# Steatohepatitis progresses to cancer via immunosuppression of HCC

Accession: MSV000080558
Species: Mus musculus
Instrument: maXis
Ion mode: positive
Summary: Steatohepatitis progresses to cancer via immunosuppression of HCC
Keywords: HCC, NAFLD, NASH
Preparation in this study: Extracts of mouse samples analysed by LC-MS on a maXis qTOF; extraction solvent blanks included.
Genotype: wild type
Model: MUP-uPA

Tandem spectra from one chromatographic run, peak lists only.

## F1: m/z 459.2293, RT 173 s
217.1188	100
86.0979	29
229.1550	22
459.2269	20
215.1201	16
457.2604	13
153.0653	10
200.1396	10
215.1424	10
441.2135	9
457.2232	9
110.0712	8
229.0663	8
456.2253	7
228.1310	7
136.0759	7
173.1300	7
230.1577	6
341.2212	5
326.1194	5
213.1578	5
229.1209	5
233.1532	5
456.2816	5
116.0710	5
243.1199	5
261.1412	4
211.1392	4

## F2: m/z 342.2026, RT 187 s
196.1329	100
342.2011	49
168.1387	46
229.1553	41
197.1373	28
86.0978	26
227.1727	17
126.1294	16
196.0615	13
199.1809	13
211.1364	12
261.1117	12
98.0985	11
112.1140	11
197.1613	10
269.0520	10
340.1064	10
244.1248	9
225.1672	9
299.2201	9
323.6603	8
98.0595	8
340.2073	8
208.1067	8
305.1773	8
320.1944	8
297.1783	8
313.2677	8

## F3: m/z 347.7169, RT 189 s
86.0979	100
132.1027	60
251.1504	45
223.1554	37
110.0719	26
178.1338	21
282.1706	16
203.1392	11
344.1731	11
302.1602	10
87.1003	9
233.1395	8
133.1042	7
252.1523	6
176.1120	6
224.1554	5
268.1750	5
283.1700	4
84.0463	4
250.1680	4
157.1321	4
179.1341	4
247.1516	3
276.1149	3

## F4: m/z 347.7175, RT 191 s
86.0981	100
132.1035	61
223.1541	47
251.1506	39
110.0720	25
178.1353	23
203.1406	20
282.1666	15
302.1559	9
346.2167	8
224.1589	8
344.1749	7
206.1318	7
159.1162	6
146.1176	6
346.1734	5
299.1492	5
126.0953	5
270.2082	5
337.6715	5
252.1497	5
171.1085	5
233.1460	4
87.1019	4
130.0652	4
179.1376	4
268.1802	4
136.0761	4

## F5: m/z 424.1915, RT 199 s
180.1023	100
303.1711	73
310.1756	27
205.0957	20
196.1305	20
120.0797	18
422.2281	17
422.2566	16
196.0609	15
201.1237	15
422.1797	15
168.1385	13
304.1743	13
213.1258	13
129.1021	13
375.1968	13
86.1007	12
117.0747	12
84.0487	12
116.0731	11
408.2161	11
323.1940	11
303.1158	10
181.1046	10
404.6825	10
414.7120	10
84.0811	9
294.1779	9

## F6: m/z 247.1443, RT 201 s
247.1431	100
120.0797	50
174.1260	33
219.1435	20
175.1265	8
203.1180	8
228.1098	8
156.1096	6
215.1636	6
86.0976	6
122.0866	6
142.0735	6
145.0547	6
157.0906	6
229.1310	6
219.0178	6
161.0446	5
202.1148	5
225.1040	5
156.0329	5
91.0527	5
113.0590	5
220.1492	5
125.0871	4
192.0710	4
104.1066	4
146.0957	4
185.1305	4

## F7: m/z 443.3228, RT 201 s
441.3057	100
86.0980	89
231.1703	68
428.2149	63
213.1588	58
186.0572	49
136.0759	46
229.1515	37
245.1882	37
441.1798	29
441.2226	29
120.0822	24
185.1652	24
311.1415	23
131.0825	20
129.1054	19
201.1245	18
215.1369	18
188.1108	18
246.1884	17
87.0992	17
429.2119	16
175.1176	16
185.1308	16
216.0992	15
284.1494	15
367.7250	14
352.2194	14

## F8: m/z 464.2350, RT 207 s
464.2362	100
367.1879	13
86.0982	12
120.0810	11
236.1416	8
84.0446	7
462.2213	7
291.1993	7
187.1127	7
321.1843	6
130.0531	6
208.1479	6
461.2390	6
184.0737	6
462.2834	5
261.1651	5
433.2307	5
116.0705	5
157.0805	5
462.1748	5
247.1746	5
167.0667	5
169.1008	5
233.1693	5
161.1346	4
229.1559	4
117.0683	4
372.1990	4

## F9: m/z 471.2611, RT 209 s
471.2617	100
120.0802	43
229.1560	41
86.0985	25
201.1294	22
116.0697	21
126.0577	20
173.1298	20
460.9243	16
208.0633	16
243.1179	15
202.1230	15
197.1308	13
230.1198	13
244.1650	13
174.0514	12
355.1292	12
159.0921	11
110.0684	11
141.1073	10
203.1014	10
242.1566	10
469.2321	10
129.1024	10
340.1667	9
231.1261	9
245.1846	9
235.1103	9

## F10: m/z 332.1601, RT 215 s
332.1611	100
314.1564	10
212.0825	7
230.0936	6
184.0879	6
130.0647	5
120.0835	5
315.1990	5
227.1189	4
231.0957	4
237.1291	4
330.2439	4
251.1677	3
161.1452	3
198.0670	3
164.0359	3
211.1355	3
170.0721	3
271.1006	3
319.1450	3
324.2075	3
89.0528	3
262.0880	3
175.0228	3
256.1006	3
93.0782	3
229.0814	3
269.1116	3

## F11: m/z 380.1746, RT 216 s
380.1733	100
336.1963	46
364.1852	36
120.0138	28
378.1984	26
365.1942	22
120.0797	21
298.1146	21
253.1012	19
211.0694	19
362.1625	17
307.1559	16
307.1850	16
252.0993	16
159.0796	16
267.1359	15
364.1478	15
226.1045	15
231.1634	14
126.1347	14
293.1533	14
159.1138	14
183.0763	14
121.1041	14
270.1143	13
345.2125	13
242.1233	13
193.1105	12

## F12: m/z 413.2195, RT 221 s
282.1239	100
413.2178	71
157.0752	40
185.0715	33
213.0678	27
411.2134	26
411.2334	24
411.2782	19
213.1219	18
316.1660	17
394.2694	16
196.1300	15
283.1266	15
186.0725	14
254.1311	13
307.1353	13
122.0265	12
326.1748	12
120.0827	11
323.1485	11
130.0646	11
379.1471	11
310.2138	10
311.0953	10
132.1017	10
358.1794	10
147.1158	10
239.1777	9

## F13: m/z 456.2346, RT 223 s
116.0711	100
341.1738	44
324.1789	39
453.2112	31
454.2087	28
216.1443	27
86.0977	19
168.1373	17
120.0833	16
456.2332	15
245.1870	15
262.1499	13
324.6841	13
454.3051	11
342.1731	11
263.1505	11
117.0727	10
150.0571	9
233.1652	9
261.1655	8
182.1156	7
313.1720	7
454.2747	7
453.2903	7
286.1425	7
214.1069	7
84.0841	7
196.0979	7

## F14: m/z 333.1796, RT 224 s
333.1770	100
236.1270	24
331.1790	10
315.1975	9
99.0820	8
253.1992	7
317.2141	7
133.1036	7
215.1430	7
131.0878	6
331.2076	6
116.0765	6
275.1563	6
252.0762	5
283.1327	5
161.1117	5
163.1112	5
251.1424	5
204.0880	5
288.0834	4
130.0445	4
161.1366	4
245.1490	4
175.0871	4
230.0423	4
314.7101	4
331.2639	4
217.1034	4

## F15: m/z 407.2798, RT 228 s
371.2558	100
353.2473	60
369.2403	39
405.2648	33
157.1053	30
389.2735	25
305.2166	23
354.2440	21
147.1190	21
351.2370	21
195.1017	20
405.1932	20
269.1895	20
299.1398	19
86.0983	18
259.1799	18
199.1840	17
201.1647	15
253.1883	15
353.2169	15
275.2046	14
191.1032	14
211.1530	13
229.1610	13
334.8205	13
149.0967	13
129.0649	12
328.2366	12

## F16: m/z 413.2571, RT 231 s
86.0985	100
284.1242	60
155.0812	47
203.1397	38
411.2244	38
90.0547	31
228.1797	26
227.1716	25
294.1398	25
411.1624	22
199.1809	21
397.1992	21
127.0884	19
226.1048	19
211.0836	19
254.1186	18
395.1770	18
398.2092	17
256.1246	17
295.1736	17
411.2716	16
369.1979	16
243.1963	16
394.1795	16
340.2605	16
269.1726	15
375.1835	15
151.9817	15

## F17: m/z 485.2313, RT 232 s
243.0793	100
261.0885	48
203.0478	40
120.0826	33
482.2896	32
483.2795	29
482.1862	23
467.2242	22
116.0716	22
205.0992	21
438.2915	19
483.2064	19
130.0565	18
202.0780	18
159.0778	17
244.0896	16
207.1076	16
397.2180	16
201.1238	16
357.2706	15
368.1611	15
178.0876	15
372.1971	15
253.1929	15
470.2267	15
291.1968	14
301.1561	14
284.1304	14

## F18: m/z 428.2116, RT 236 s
146.0272	100
428.2099	42
204.0668	7
147.0286	7
100.0232	5

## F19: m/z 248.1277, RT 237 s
248.1313	100
116.0701	60
202.1255	19
216.0828	15
169.0484	11
178.0749	10
91.0534	10
142.0413	10
135.1082	9
92.0580	8
208.1230	7
212.9107	6
147.1062	6
230.1094	6
149.0991	5
226.1053	5
133.1032	5
97.0640	4

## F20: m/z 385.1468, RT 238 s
385.1479	100
227.1203	15
383.1965	12
86.0957	12
299.1105	11
189.0909	9
213.0726	8
181.0984	8
337.1405	8
282.1660	7
269.1302	7
303.1549	7
315.1899	7
215.1185	7
383.1366	7
143.0909	7
366.2055	6
147.1152	6
349.2108	6
370.2335	6
368.2269	6
297.1823	6
300.1125	6
305.2227	6
370.1711	6
173.1341	6
239.1315	6
247.1647	6

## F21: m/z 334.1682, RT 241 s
332.1897	100
315.1620	68
153.1292	51
219.1391	51
237.1499	45
191.1428	33
255.1596	30
173.1314	30
201.1263	29
149.1366	20
209.1486	19
315.1923	19
316.1602	18
121.0674	16
317.1611	16
123.0807	14
238.1509	13
135.1140	11
154.1284	11
174.0935	10
220.1380	10
130.0645	9
107.0843	9
305.2108	9
139.0737	9
175.1498	9
95.0857	8
147.1190	8

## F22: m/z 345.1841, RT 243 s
117.0379	100
214.0882	51
345.1886	14
215.0944	12
186.0929	9
343.2199	5
149.0975	5
118.0369	5
228.1105	5
86.0958	4
173.1168	4
297.1811	4
325.1942	4
343.1601	4
155.1061	4
261.1910	4
302.6915	4
160.1308	3
159.0901	3
308.1845	3
133.1018	3

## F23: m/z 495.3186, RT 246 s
213.1236	100
184.0747	20
312.1907	15
480.2792	12
214.1258	8
283.2078	7
116.0721	7
495.3145	7
304.1584	6
86.0989	6
462.2653	6
184.1331	5
185.1302	5
481.2800	5
227.1378	5
493.2538	4
317.2046	4
337.2496	4
126.0228	3
306.1488	3
316.1644	3

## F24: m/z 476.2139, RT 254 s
213.1238	100
164.0383	87
267.1748	70
474.2602	31
313.1789	30
474.2155	23
211.1112	18
295.1667	18
165.0395	16
473.2707	15
456.2365	13
474.3520	13
451.1643	12
122.0271	12
86.0962	11
314.1789	10
473.2296	10
188.0708	10
133.1046	10
189.1670	10
264.1433	9
214.1312	9
235.1348	9
179.1447	8
193.1011	8
395.2403	8
153.0898	8
421.2493	8

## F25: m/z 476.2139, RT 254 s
267.1746	100
213.1231	95
474.2552	68
164.0400	53
474.3423	45
313.1795	35
187.1112	25
473.2375	19
474.1874	18
130.0497	18
456.2505	17
122.0256	16
193.1037	14
249.1643	14
143.0879	14
451.1703	14
432.2817	13
164.0157	13
132.0832	12
317.2095	12
459.2871	12
416.2275	12
202.0977	12
81.0692	11
117.0733	11
439.2811	11
449.1573	11
203.1079	11

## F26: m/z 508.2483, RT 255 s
246.1114	100
218.1166	92
393.1787	73
213.1240	43
498.2930	41
505.2484	39
506.3268	36
506.2553	34
508.2426	32
116.0740	31
86.0984	28
394.1776	26
455.5133	26
122.0267	25
120.0878	24
247.1211	24
220.1039	23
307.1419	22
123.0833	22
505.9283	21
353.2337	20
182.0858	20
290.2130	19
461.1955	19
490.2657	19
249.1599	18
469.2269	18
139.1103	18

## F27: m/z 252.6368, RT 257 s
241.1275	100
250.1342	93
170.0480	78
153.0219	66
251.1256	58
177.1037	53
223.1188	41
184.1615	39
125.1083	32
172.0451	32
101.0939	27
233.1565	24
142.1334	20
231.0876	16
128.0262	15
135.0551	14
235.1376	14
177.1297	13
184.0317	13
194.0791	13
208.1127	13
243.1062	13
205.0839	12
242.1297	12
108.0911	12
205.2545	12
215.0620	12
157.0999	12

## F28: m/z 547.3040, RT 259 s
547.3049	100
545.3521	22
545.2899	20
544.3123	16
205.1570	15
86.0974	13
219.0784	12
491.3230	11
235.1457	10
531.2525	10
498.2881	10
229.1520	9
183.1166	9
188.1836	9
483.2746	9
529.2401	9
447.7157	8
507.1992	8
375.1851	8
155.1046	8
510.3315	8
149.0939	8
151.0735	8
544.2509	8
213.0883	7
119.0850	7
529.2904	7
443.2034	7

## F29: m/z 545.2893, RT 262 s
545.2908	100
156.0785	5
85.0296	4
164.0365	4
471.3099	4
511.3433	4
221.1542	4
199.0610	3
144.1037	3
510.3289	3
492.3272	3
221.1358	3
543.2261	3
417.2446	3
120.0797	3
217.0695	2
263.1365	2
122.0275	2
542.2903	2
130.0858	2
413.3112	2
432.2311	2
146.0236	2
137.0626	2
206.1604	2
418.2610	2
529.3535	2
255.1194	2

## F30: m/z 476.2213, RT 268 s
117.0383	100
214.0910	86
361.1586	76
474.3470	53
186.0955	32
476.2222	22
171.1085	15
267.1755	15
425.3562	14
118.0408	13
362.1554	13
333.1522	12
188.0733	11
421.2967	11
457.2438	11
250.1178	11
162.0250	10
213.1319	10
95.0847	10
353.2274	10
473.3382	10
313.1772	9
135.0794	9
474.2721	9
229.1597	9
408.3291	9
231.2103	8
116.0713	8

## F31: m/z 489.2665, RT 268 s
489.2612	100
351.1860	40
370.2435	25
369.1923	23
285.1279	21
487.2453	20
449.1524	20
352.1821	13
333.1732	12
387.2037	12
109.1072	11
125.0595	11
465.1415	10
155.0826	10
352.2439	10
386.2451	10
487.2036	10
213.1284	10
388.2684	10
177.1251	9
245.1915	9
467.1642	9
263.2018	9
141.1302	9
277.1923	9
331.1601	9
145.0593	8
151.1112	8

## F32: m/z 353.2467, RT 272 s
353.2457	100
335.2369	21
271.1656	20
333.2139	19
253.1564	17
169.1016	17
171.1183	15
209.1363	15
253.1938	14
223.1424	13
292.2260	13
297.1829	13
269.1973	13
139.0738	12
210.1104	11
212.1638	11
295.1682	11
143.0866	11
185.1293	11
195.1135	11
334.1711	11
84.0871	10
153.0563	10
181.0981	10
223.1043	10
317.2184	10
129.0719	10
239.1461	10

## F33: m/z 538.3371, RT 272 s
536.3221	100
148.0601	72
538.3331	67
502.3095	63
518.3115	62
483.3587	60
520.3267	57
335.2402	48
519.3111	39
337.2538	28
201.1222	22
371.2617	21
501.3746	21
482.2958	19
535.2870	18
171.1122	17
535.2430	17
130.0859	16
213.1226	16
209.1314	16
210.1362	16
227.1117	16
500.2957	16
183.1204	15
532.2255	15
521.3298	15
303.2448	15
338.2498	15

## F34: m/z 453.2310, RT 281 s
453.2334	100
187.1137	34
355.2633	33
437.2036	31
119.0855	29
293.1992	28
199.1444	27
451.2176	25
451.3065	25
161.1342	25
450.2907	24
273.1882	23
375.2639	23
249.1883	22
215.1440	21
433.3365	20
75.0305	20
185.1325	20
117.0730	19
217.0840	19
228.1066	19
81.0658	18
219.1687	18
353.1661	18
217.1597	17
354.2643	17
106.0775	17
261.1831	17

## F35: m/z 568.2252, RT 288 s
545.2062	100
527.1979	80
411.2207	45
429.2333	32
393.2094	30
546.2115	26
447.2442	24
528.2000	22
509.1866	14
412.2259	12
510.1909	9
430.2352	9
547.2070	9
465.2583	8
529.1974	8
394.2082	8
491.1783	7
373.2730	6
150.0600	5
413.2342	5
495.3169	5
448.2484	5
549.2054	5
566.3730	4
568.2183	4
466.2586	3

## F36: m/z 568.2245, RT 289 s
545.2105	100
527.1990	92
411.2209	39
447.2404	33
429.2293	30
546.2130	26
393.2131	22
528.2026	19
509.1994	11
430.2346	11
465.2525	9
394.2155	8
547.2060	8
491.1770	7
529.1918	7
412.2260	6
227.1412	5
546.1708	4
527.1252	4
545.0800	4
407.2767	4
448.2507	3
565.3139	3

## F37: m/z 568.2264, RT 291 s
545.2110	100
527.1959	76
411.2217	60
429.2303	36
447.2393	26
393.2113	25
546.2153	22
528.2062	16
412.2261	15
430.2333	13
509.1889	11
529.1945	11
465.2561	10
547.2042	10
394.2166	10
448.2481	8
355.2628	6
510.1957	6
303.1286	4
511.1840	4
373.2660	4
374.2662	4
466.2482	3
568.2277	3
527.1357	3
527.0821	3
258.1086	3
202.0741	3

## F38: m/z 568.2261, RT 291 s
545.2077	100
527.1997	91
411.2215	52
429.2290	31
546.2161	27
393.2094	26
447.2425	25
528.2029	15
412.2248	10
430.2351	9
547.2042	9
529.1994	9
394.2105	9
465.2533	8
491.1739	7
509.1879	7
448.2441	5
303.1271	4
355.2738	3
375.2066	3
565.3514	3
568.2234	3

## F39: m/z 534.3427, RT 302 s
362.2329	100
534.3386	60
363.2383	30
344.2240	22
532.3226	12
345.2232	11
532.3531	11
531.3659	8
326.2112	6
532.2680	6
132.0807	4
531.2967	4
355.2602	4
448.2465	4
317.2004	3
142.9391	3
364.2442	3
287.2018	3
83.0886	3
86.0968	3
149.0959	3
194.0842	3
482.2526	3
499.3064	3
449.3413	3
516.3088	3

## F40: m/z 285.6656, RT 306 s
224.1258	100
242.1334	68
215.1188	67
206.1153	65
233.1306	65
251.1423	52
260.1461	46
272.1557	46
274.1584	28
263.1512	23
254.1432	23
217.0739	14
85.0663	13
135.0666	13
171.0893	11
83.0863	11
225.1211	11
131.0904	10
147.1199	10
265.1057	10
133.0345	9
154.0231	9
213.0435	9
197.1310	9
119.0892	9
165.0907	9
255.1077	9
220.7616	8

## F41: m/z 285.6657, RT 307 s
224.1252	100
215.1212	78
233.1324	62
272.1557	58
251.1417	51
242.1363	49
260.1458	38
274.1576	34
283.1616	16
263.1526	15
105.0724	11
159.1197	11
206.1189	10
254.1459	10
179.0389	10
243.1348	9
197.1028	9
85.0647	8
227.1263	8
253.1254	8
191.1539	8
218.1354	8
244.2616	8
199.0665	8
214.7648	8
242.0888	8
140.0748	7
93.0713	7

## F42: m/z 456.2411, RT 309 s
362.2327	100
456.2434	63
408.2401	32
438.2289	16
363.2298	16
146.0265	15
360.2196	10
454.3401	10
436.2199	9
109.1062	8
334.2361	8
411.2529	8
176.1081	8
355.2556	8
262.1787	7
186.0996	7
439.2737	7
149.1346	7
437.2533	7
173.1350	6
279.2360	6
341.2568	6
296.1964	6
438.3146	6
409.2389	6
437.2194	6
133.0305	6
163.0949	6

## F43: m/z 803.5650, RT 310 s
341.2470	100
359.2580	62
355.2649	30
373.2732	28
342.2496	19
803.5656	18
374.2796	16
360.2621	15
377.2707	15
323.2410	8
395.2394	8
337.2518	7
356.2630	6
247.1682	5
193.1213	5
281.2257	4
213.1635	4
185.1347	4
227.1744	4
187.1461	4
378.2712	4
133.1042	4
147.1162	4
395.2744	4
169.1016	3
231.1344	3
279.2079	3
391.2863	3

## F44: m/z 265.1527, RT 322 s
224.1252	100
233.1307	41
254.1443	29
236.1353	29
263.1519	25
241.1266	22
81.0695	17
205.0977	11
215.1186	11
190.0913	11
245.1399	11
242.1390	10
146.8595	10
174.0898	10
247.1376	10
121.1025	9
260.1422	9
177.1008	8
235.1290	8
156.0615	8
161.1355	8
254.2901	8
170.0719	8
214.1068	8
219.1348	7
224.0652	7
135.0871	7
196.0909	7

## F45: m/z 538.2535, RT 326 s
538.2526	100
520.2366	22
502.2324	22
503.2338	12
535.3197	11
536.2861	10
535.2420	9
536.3498	8
521.2508	7
517.3084	6
183.1046	6
321.2472	6
371.2584	6
373.2737	6
142.0277	6
221.1505	6
353.2566	6
121.0987	5
505.3143	5
475.6906	5
523.3160	5
299.1895	5
215.1833	5
175.1454	4
264.0145	4
383.2587	4
249.1869	4
518.3442	4

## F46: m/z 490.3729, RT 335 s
490.3757	100
463.2401	10
145.1023	9
487.3238	7
357.2832	7
488.2972	6
161.1343	6
175.1044	6
85.0299	6
86.0314	5
149.1365	5
228.1338	5
195.1353	5
233.1561	5
473.3063	5
357.2501	5
359.2205	5
171.1221	5
253.1910	5
437.2041	5
488.2617	5
205.1515	5
305.1313	5
488.3433	5
293.2096	4
236.1791	4
445.2329	4
131.0846	4

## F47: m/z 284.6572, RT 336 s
241.1269	100
223.1178	98
253.1366	74
232.1239	68
271.1479	56
250.1308	34
262.1420	33
214.1111	30
273.1495	14
267.1751	13
180.0830	12
167.0415	10
205.1077	9
259.1359	8
233.1207	7
254.1371	7
242.1297	7
244.1355	7
143.0846	6
196.0990	6
227.1478	6
251.1671	6
178.0814	5
115.0544	5
182.0755	5
193.0254	5
241.0751	5
265.1714	5

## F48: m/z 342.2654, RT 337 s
342.2617	100
240.2331	42
85.0298	24
157.0521	17
283.1922	13
262.2119	8
265.1768	8
241.1824	7
269.1167	6
163.0743	6
319.2274	6
241.2433	6
187.1380	6
189.0974	6
185.1171	5
109.0284	5
139.0491	5
112.0473	5
123.1130	5
169.0822	5
230.1974	5
225.8840	4
289.1418	4
189.1673	4
308.1545	4
181.1615	4
291.1911	4
327.7388	4

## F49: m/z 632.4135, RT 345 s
355.2640	100
632.4137	54
465.2495	46
447.2398	33
356.2630	20
630.4080	13
512.3038	13
116.0712	12
466.2433	12
245.1490	12
259.1655	12
373.2756	12
411.2242	12
159.1196	11
319.2435	11
357.2740	11
629.3757	10
629.7236	10
239.1726	9
169.0778	8
295.1236	8
393.2136	8
629.4114	8
597.3461	8
623.4048	8
249.1799	8
374.2765	8
483.2665	8

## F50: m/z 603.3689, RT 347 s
603.3686	100
487.2676	6
601.3459	5
86.0997	4
277.2137	4
309.2124	4
197.1216	4
195.1084	4
381.2577	4
600.3010	4
144.1059	3
446.2933	3
122.0228	3
139.0740	3
279.2334	3
297.2371	3
407.2310	3
381.2224	3
131.0836	3
327.2065	3
533.2974	3
161.0980	3
177.0652	3
193.1226	3
582.2952	3
109.1023	3
224.1717	3
137.1320	3

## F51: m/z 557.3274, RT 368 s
557.3265	100
554.3581	15
335.2261	12
555.4216	10
421.2304	10
279.2283	9
387.2232	9
185.1382	9
329.2480	8
165.1257	8
208.1187	8
219.1375	7
151.1157	7
543.2804	7
155.1088	7
85.0311	6
396.2230	6
539.3119	6
261.1520	6
307.1732	6
333.1470	6
365.2803	6
547.6453	6
229.1559	6
365.2388	6
555.3191	6
280.2298	6
396.3077	6
